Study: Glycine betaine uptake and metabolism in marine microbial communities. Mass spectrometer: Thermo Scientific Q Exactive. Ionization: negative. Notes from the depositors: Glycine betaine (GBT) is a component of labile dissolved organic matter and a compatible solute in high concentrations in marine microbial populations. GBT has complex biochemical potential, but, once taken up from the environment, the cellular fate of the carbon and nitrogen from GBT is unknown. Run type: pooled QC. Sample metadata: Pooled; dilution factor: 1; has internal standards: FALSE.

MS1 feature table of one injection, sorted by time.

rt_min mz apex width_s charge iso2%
19.53 121.0509 6.1e5 14 - -
19.53 105.0447 5.8e5 14 - -
19.53 124.0506 4.8e5 8 - -
19.53 65.9972 4.6e5 11 - -
19.53 159.0668 4.5e5 5 - -
19.53 97.0396 4.0e5 6 - -
19.53 147.0668 3.1e5 11 - -
19.53 198.0782 2.3e5 33 - -
19.53 202.0731 2.3e5 24 - -
19.53 119.0241 2.1e5 18 - -
19.53 140.0457 1.8e5 5 - -
19.53 96.0556 1.2e5 11 - -
19.53 98.0348 1.2e5 5 - -
19.54 150.9586 1.3e5 10 - -
19.54 117.0182 1.2e5 8 - -
19.54 184.0621 9.6e4 6 - -
19.54 101.0345 8.6e4 6 - -
19.56 72.0079 1.5e5 6 - -
19.56 338.8961 1.0e5 8 - -
19.57 148.9610 5.6e5 108 - -
19.57 265.9104 2.2e5 22 - -
19.57 314.8816 1.5e5 13 - -
19.59 112.9846 1.1e5 7 - -
19.60 241.9230 8.2e4 4 - -
19.62 60.9566 3.8e5 11 - -
19.62 146.0714 2.0e5 12 - -
19.62 286.8888 1.5e5 8 - -
19.62 89.0134 1.3e5 10 - -
19.63 207.9529 1.4e5 14 - -
19.65 175.0618 6.0e5 5 - -
19.65 110.0348 5.9e5 5 - -
19.65 95.0239 5.8e5 7 - -
19.65 107.0239 5.6e5 8 - -
19.65 107.0433 4.3e5 8 - -
19.65 99.0188 3.9e5 12 - -
19.65 90.0086 3.7e5 11 - -
19.65 162.0665 3.5e5 8 - -
19.65 125.0346 3.4e5 8 - -
19.65 138.0663 3.3e5 8 - -
19.65 161.0460 3.1e5 8 - -
